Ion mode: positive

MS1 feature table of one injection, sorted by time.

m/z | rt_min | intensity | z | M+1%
527.601 | 7.06 | 8.3e3 | - | -
370.366 | 7.06 | 8.2e3 | 1 | 25
794.991 | 7.06 | 8.1e3 | 2 | 88
291.646 | 7.06 | 7.4e3 | - | -
283.175 | 7.06 | 7.1e3 | - | -
491.795 | 7.06 | 6.7e3 | - | -
272.656 | 7.06 | 4.8e3 | - | -
312.160 | 7.06 | 4.7e3 | 2 | 36
535.858 | 7.06 | 2.0e4 | 2 | 33
535.357 | 7.06 | 1.8e4 | 1 | 35
294.188 | 7.06 | 1.8e4 | 2 | 43
530.375 | 7.06 | 1.5e4 | - | -
303.192 | 7.06 | 9.9e3 | 2 | 46
533.307 | 7.06 | 8.7e3 | 2 | 35
272.659 | 7.06 | 5.1e3 | - | -
388.204 | 7.06 | 4.4e3 | 2 | 40
295.187 | 7.06 | 3.9e3 | 2 | 30
314.030 | 7.06 | 3.7e3 | - | -
240.099 | 7.06 | 3.5e3 | - | -
814.014 | 7.06 | 3.4e3 | 2 | 79
289.647 | 7.06 | 3.3e3 | - | -
787.007 | 7.06 | 3.3e3 | 1 | 59
552.332 | 7.07 | 2.0e4 | 2 | 47
375.213 | 7.07 | 7.8e3 | 3 | 56
797.033 | 7.07 | 6.0e3 | 2 | 102
512.416 | 7.07 | 5.4e3 | 1 | 27
510.769 | 7.07 | 4.1e3 | 1 | 22
847.514 | 7.07 | 3.7e3 | 2 | 89
289.651 | 7.07 | 3.7e3 | - | -
619.295 | 7.07 | 3.1e3 | - | -
787.000 | 7.07 | 3.0e3 | 1 | 66
369.888 | 7.07 | 2.8e3 | 3 | 68
554.335 | 7.07 | 1.3e4 | 2 | 57
808.027 | 7.07 | 1.3e4 | 2 | 98
839.524 | 7.07 | 7.0e3 | 2 | 85
332.625 | 7.07 | 6.8e3 | - | -
585.831 | 7.07 | 3.9e3 | 2 | 50
332.131 | 7.07 | 3.5e3 | - | -
831.031 | 7.07 | 3.5e3 | 2 | 99
571.306 | 7.07 | 3.5e3 | 2 | 63
299.655 | 7.07 | 3.4e3 | - | -
292.147 | 7.07 | 2.9e3 | - | -
593.815 | 7.07 | 2.9e3 | - | -
320.170 | 7.07 | 2.7e3 | - | -
600.402 | 7.08 | 1.8e4 | 1 | 28
323.639 | 7.08 | 1.5e4 | 2 | 32
592.345 | 7.08 | 1.0e4 | 1 | 35
626.303 | 7.08 | 8.8e3 | - | -
442.390 | 7.08 | 6.3e3 | - | -
229.139 | 7.08 | 2.8e3 | - | -
646.279 | 7.08 | 1.6e4 | 1 | 43
625.312 | 7.08 | 1.3e4 | - | -
315.650 | 7.08 | 6.1e3 | 2 | 40
622.385 | 7.08 | 5.2e3 | 1 | 30
630.302 | 7.08 | 4.8e3 | - | -
333.623 | 7.08 | 2.9e3 | 2 | 43
580.289 | 7.08 | 2.9e3 | - | -
331.628 | 7.08 | 2.7e3 | - | -
631.327 | 7.09 | 2.3e4 | 1 | 22
614.338 | 7.09 | 7.7e3 | 1 | 27
468.390 | 7.09 | 6.3e3 | 1 | 22
396.384 | 7.09 | 5.5e3 | 1 | 33
473.345 | 7.09 | 4.6e3 | - | -
604.309 | 7.09 | 3.0e3 | - | -
445.337 | 7.09 | 2.7e3 | - | -
429.319 | 7.10 | 6.2e3 | - | -
424.363 | 7.10 | 2.9e3 | - | -
549.251 | 7.10 | 2.8e3 | - | -
339.288 | 7.11 | 8.0e3 | 1 | 23
475.281 | 7.11 | 7.6e3 | 1 | 25
407.337 | 7.11 | 3.2e3 | - | -
97.992 | 7.11 | 1.1e4 | - | -
142.978 | 7.11 | 9.4e3 | - | -
363.311 | 7.11 | 4.3e3 | - | -
535.330 | 7.11 | 4.0e3 | - | -
496.340 | 7.11 | 3.9e3 | 1 | 27
385.291 | 7.12 | 6.8e3 | 1 | 22
297.240 | 7.12 | 4.7e3 | - | -
367.321 | 7.13 | 1.4e4 | 1 | 22
214.918 | 7.13 | 8.7e3 | - | -
363.306 | 7.13 | 3.2e3 | - | -
709.494 | 7.13 | 3.1e3 | - | -
354.284 | 7.13 | 2.8e3 | - | -
273.646 | 7.13 | 1.8e4 | 2 | 27
490.331 | 7.13 | 1.5e4 | 1 | 21
503.245 | 7.13 | 9.9e3 | - | -
508.571 | 7.13 | 7.4e3 | - | -
143.995 | 7.13 | 4.7e3 | - | -
724.530 | 7.13 | 3.1e3 | - | -
368.328 | 7.14 | 3.0e3 | - | -
265.660 | 7.14 | 3.0e3 | - | -
437.191 | 7.14 | 2.9e3 | - | -
403.286 | 7.14 | 2.9e3 | - | -
588.340 | 7.15 | 5.0e3 | 1 | 34
427.305 | 7.15 | 3.7e3 | - | -
336.647 | 7.15 | 3.6e3 | - | -
311.257 | 7.15 | 3.2e3 | - | -
550.623 | 7.15 | 2.5e4 | 1 | 3
634.336 | 7.15 | 1.1e4 | 1 | 27
513.295 | 7.15 | 4.5e3 | - | -
